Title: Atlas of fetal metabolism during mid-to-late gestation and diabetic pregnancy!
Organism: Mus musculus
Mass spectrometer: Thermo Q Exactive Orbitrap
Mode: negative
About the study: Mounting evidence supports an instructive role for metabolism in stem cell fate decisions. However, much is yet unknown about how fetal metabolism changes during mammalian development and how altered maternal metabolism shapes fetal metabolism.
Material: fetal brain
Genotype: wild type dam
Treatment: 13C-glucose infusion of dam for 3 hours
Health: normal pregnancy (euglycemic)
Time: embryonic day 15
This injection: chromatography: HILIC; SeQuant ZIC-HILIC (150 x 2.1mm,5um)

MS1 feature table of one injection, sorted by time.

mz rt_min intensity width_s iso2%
356.3864 10.15 3.8e4 17 -
380.0143 10.15 3.8e4 23 -
180.9512 10.15 2.0e4 130 -
188.0919 10.15 9.9e3 26 -
297.1524 10.15 9.8e3 20 -
580.5403 10.21 3.4e4 17 -
205.0341 10.21 3.0e4 23 -
629.5294 10.21 1.7e4 13 -
307.1507 10.21 1.4e4 20 -
169.0861 10.21 1.4e4 23 -
154.9461 10.21 1.3e4 27 -
199.0967 10.21 1.2e4 27 -
100.0390 10.21 1.1e4 47 -
254.9811 10.27 1.5e5 20 -
306.0664 10.27 1.2e5 17 -
731.0994 10.27 1.2e5 27 -
667.0633 10.27 8.7e4 20 53
318.0934 10.27 8.7e4 17 -
655.1094 10.27 7.5e4 20 -
649.0934 10.27 7.5e4 17 20
569.5503 10.27 7.1e4 17 -
183.0303 10.27 6.4e4 17 -
175.9974 10.27 5.0e4 17 -
293.5335 10.27 4.0e4 17 -
753.0789 10.27 3.5e4 23 -
622.1275 10.27 3.3e4 13 -
822.2315 10.27 2.9e4 17 -
682.1087 10.27 2.6e4 13 -
671.0774 10.27 2.4e4 17 -
333.0278 10.27 2.3e4 17 -
70.3484 10.27 2.3e4 13 -
259.0123 10.27 1.8e4 23 -
677.0898 10.27 1.6e4 13 -
80.0104 10.27 1.0e4 37 -
85.0110 10.27 1.0e4 72 -
204.9980 10.32 1.7e5 30 -
610.1117 10.32 9.4e4 13 -
275.0878 10.32 6.3e4 13 -
248.0229 10.32 2.7e4 23 -
184.0603 10.32 2.6e4 79 -
182.9786 10.32 2.6e4 85 -
140.0703 10.32 2.3e4 76 -
747.0670 10.32 2.0e4 20 -
94.9690 10.32 1.8e4 114 -
232.9238 10.32 1.7e4 33 -
171.0764 10.32 1.6e4 96 -
274.0566 10.32 1.4e4 17 -
189.0395 10.32 1.3e4 13 -
308.0818 10.32 1.2e4 17 -
769.0478 10.32 1.2e4 17 -
127.0135 10.32 1.1e4 27 -
247.0566 10.38 1.8e5 17 -
169.9840 10.38 9.7e4 13 -
182.9910 10.38 9.2e4 80 -
244.9518 10.38 8.4e4 13 -
182.9382 10.38 6.8e4 54 -
210.9714 10.38 6.0e4 16 -
304.0783 10.38 5.7e4 16 -
351.0562 10.38 5.3e4 16 -
262.9529 10.38 4.7e4 13 -
228.0504 10.38 4.7e4 13 -
288.9492 10.38 4.7e4 16 -
313.0036 10.38 4.3e4 50 -
229.0458 10.38 4.0e4 17 -
200.9853 10.38 3.7e4 24 -
298.0231 10.38 2.8e4 23 -
184.9882 10.38 2.7e4 62 -
186.9640 10.38 2.6e4 24 -
465.9811 10.38 2.2e4 20 -
116.9816 10.38 2.0e4 16 -
188.9383 10.38 1.5e4 23 -
226.9409 10.38 1.4e4 30 -
99.0073 10.38 1.4e4 173 -
312.0073 10.38 1.1e4 23 -
344.0285 10.43 1.6e5 10 -
401.0495 10.43 8.7e4 17 -
404.0426 10.43 8.4e4 17 -
711.1141 10.43 3.6e4 24 -
390.9806 10.43 2.0e4 36 -
300.0389 10.43 1.8e4 14 -
348.9018 10.48 1.5e5 14 -
216.9176 10.48 7.9e4 20 -
308.0473 10.48 7.4e4 20 -
267.9520 10.48 7.1e4 14 -
254.9032 10.48 6.7e4 14 -
282.9525 10.48 6.4e4 14 -
272.9139 10.48 6.4e4 14 -
306.9972 10.48 5.8e4 11 -
232.8826 10.48 5.8e4 14 -
97.9580 10.48 5.6e4 17 -
158.9332 10.48 5.6e4 20 -
136.9387 10.48 5.5e4 17 -
218.9041 10.48 5.0e4 11 -
272.9212 10.48 5.0e4 14 -
194.9995 10.48 4.9e4 11 -
176.9316 10.48 4.3e4 14 -
374.8983 10.48 3.5e4 14 -
218.9434 10.48 2.9e4 17 -
296.9211 10.48 2.9e4 14 -
134.9146 10.48 2.5e4 17 -
